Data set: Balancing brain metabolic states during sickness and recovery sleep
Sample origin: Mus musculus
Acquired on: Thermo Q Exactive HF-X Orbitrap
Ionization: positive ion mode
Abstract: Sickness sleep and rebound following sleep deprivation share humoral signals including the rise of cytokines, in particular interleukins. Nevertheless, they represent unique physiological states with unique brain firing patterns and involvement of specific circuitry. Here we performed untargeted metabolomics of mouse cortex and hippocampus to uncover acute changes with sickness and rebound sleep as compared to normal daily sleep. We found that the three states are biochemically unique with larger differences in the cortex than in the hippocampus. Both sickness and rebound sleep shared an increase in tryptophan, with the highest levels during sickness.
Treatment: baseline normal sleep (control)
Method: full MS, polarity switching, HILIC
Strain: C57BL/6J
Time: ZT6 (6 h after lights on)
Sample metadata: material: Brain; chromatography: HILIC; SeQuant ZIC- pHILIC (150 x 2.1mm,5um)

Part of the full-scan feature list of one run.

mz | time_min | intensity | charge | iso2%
160.1331 | 7.77 | 1.9e5 | - | -
295.1716 | 7.77 | 1.7e5 | - | -
204.1230 | 7.77 | 1.4e5 | - | -
195.1015 | 7.77 | 1.4e5 | - | -
212.1009 | 7.79 | 1.3e6 | - | -
202.1800 | 7.79 | 1.2e6 | - | -
212.1040 | 7.79 | 4.5e5 | - | -
219.1953 | 7.79 | 1.8e5 | - | -
123.0440 | 7.79 | 1.5e5 | - | -
212.0987 | 7.81 | 2.2e6 | - | -
212.1020 | 7.81 | 7.1e5 | - | -
134.1174 | 7.81 | 6.2e5 | - | -
415.2106 | 7.81 | 6.1e5 | - | -
119.0855 | 7.81 | 3.4e5 | - | -
195.1227 | 7.81 | 2.8e5 | - | -
154.0433 | 7.81 | 2.4e5 | - | -
447.1163 | 7.81 | 2.3e5 | - | -
211.1693 | 7.81 | 1.3e5 | - | -
194.0488 | 7.81 | 1.3e5 | - | -
86.0600 | 7.83 | 1.6e6 | - | -
172.1695 | 7.83 | 1.3e6 | 1 | -
123.0552 | 7.83 | 3.2e5 | - | -
171.0636 | 7.83 | 2.2e5 | - | -
135.1014 | 7.84 | 3.1e6 | - | -
194.1175 | 7.86 | 1.0e6 | - | -
156.0745 | 7.86 | 4.4e5 | - | -
174.0628 | 7.86 | 1.7e5 | - | -
104.0622 | 7.90 | 2.6e5 | - | -
125.0709 | 7.92 | 2.7e6 | - | -
83.0603 | 7.92 | 1.2e6 | - | -
396.9155 | 7.92 | 2.2e5 | - | -
176.9711 | 7.94 | 1.9e6 | - | -
176.0917 | 7.94 | 2.8e5 | - | -
212.1202 | 7.96 | 8.6e5 | - | -
390.9638 | 7.96 | 1.3e5 | - | -
90.0913 | 7.98 | 5.1e5 | - | -
107.0743 | 7.98 | 1.3e5 | - | -
105.0739 | 8.00 | 1.3e6 | - | -
174.1125 | 8.00 | 1.4e5 | - | -
318.9383 | 8.01 | 1.8e5 | - | -
602.4619 | 8.01 | 1.3e5 | - | -
97.0049 | 8.01 | 1.2e5 | - | -
135.1015 | 8.03 | 2.8e6 | - | -
180.0865 | 8.03 | 3.6e5 | - | -
104.0791 | 8.05 | 2.5e5 | - | -
212.0897 | 8.07 | 1.1e6 | - | -
250.0507 | 8.07 | 1.0e6 | - | -
153.1274 | 8.07 | 2.2e5 | - | -
469.9374 | 8.09 | 1.3e5 | - | -
132.1019 | 8.11 | 2.3e6 | - | -
192.1083 | 8.11 | 2.3e6 | - | -
130.1590 | 8.11 | 1.8e6 | 1 | -
98.0713 | 8.11 | 1.8e6 | - | -
86.0600 | 8.11 | 1.5e6 | - | -
112.0869 | 8.11 | 1.3e6 | - | -
212.0692 | 8.11 | 1.2e6 | 1 | -
184.0879 | 8.11 | 1.2e6 | - | -
166.0974 | 8.11 | 7.3e5 | - | -
168.0688 | 8.11 | 6.8e5 | - | -
134.0811 | 8.11 | 6.4e5 | - | -
220.1905 | 8.11 | 6.2e5 | 1 | -
156.9906 | 8.11 | 5.1e5 | - | -
110.0712 | 8.11 | 4.5e5 | - | -
174.0846 | 8.11 | 4.0e5 | - | -
148.0968 | 8.11 | 4.0e5 | - | -
102.0662 | 8.11 | 3.4e5 | - | -
212.1130 | 8.11 | 2.6e5 | - | -
445.1642 | 8.11 | 2.5e5 | - | -
139.1190 | 8.11 | 2.3e5 | - | -
212.1077 | 8.11 | 2.1e5 | - | -
113.0709 | 8.11 | 1.9e5 | - | -
333.1684 | 8.11 | 1.8e5 | - | -
103.0866 | 8.11 | 1.7e5 | - | -
209.1036 | 8.11 | 1.5e5 | - | -
150.0657 | 8.11 | 1.4e5 | - | -
137.0809 | 8.11 | 1.4e5 | - | -
167.0815 | 8.11 | 1.2e5 | - | -
166.1073 | 8.13 | 2.4e5 | - | -
215.1024 | 8.13 | 1.3e5 | - | -
174.9822 | 8.15 | 1.2e5 | - | -
235.0802 | 8.20 | 2.9e5 | - | -
179.1066 | 8.20 | 1.2e5 | - | -
135.1015 | 8.22 | 2.9e6 | - | -
132.1019 | 8.22 | 2.0e6 | - | -
212.0711 | 8.22 | 7.2e5 | - | -
410.0404 | 8.22 | 1.5e5 | - | -
261.1206 | 8.22 | 1.2e5 | - | -
176.9712 | 8.24 | 2.3e6 | - | -
212.1205 | 8.24 | 7.3e5 | - | -
290.0720 | 8.24 | 1.4e5 | - | -
178.0579 | 8.24 | 1.4e5 | - | -
212.1107 | 8.24 | 1.4e5 | - | -
212.0902 | 8.32 | 1.2e6 | - | -
132.1019 | 8.34 | 2.1e6 | - | -
122.0841 | 8.34 | 5.6e5 | - | -
213.1232 | 8.34 | 1.2e5 | - | -
118.1225 | 8.36 | 2.7e6 | 1 | -
125.0714 | 8.36 | 2.5e6 | - | -
102.1277 | 8.36 | 1.2e6 | - | -
120.0655 | 8.36 | 7.9e5 | - | -
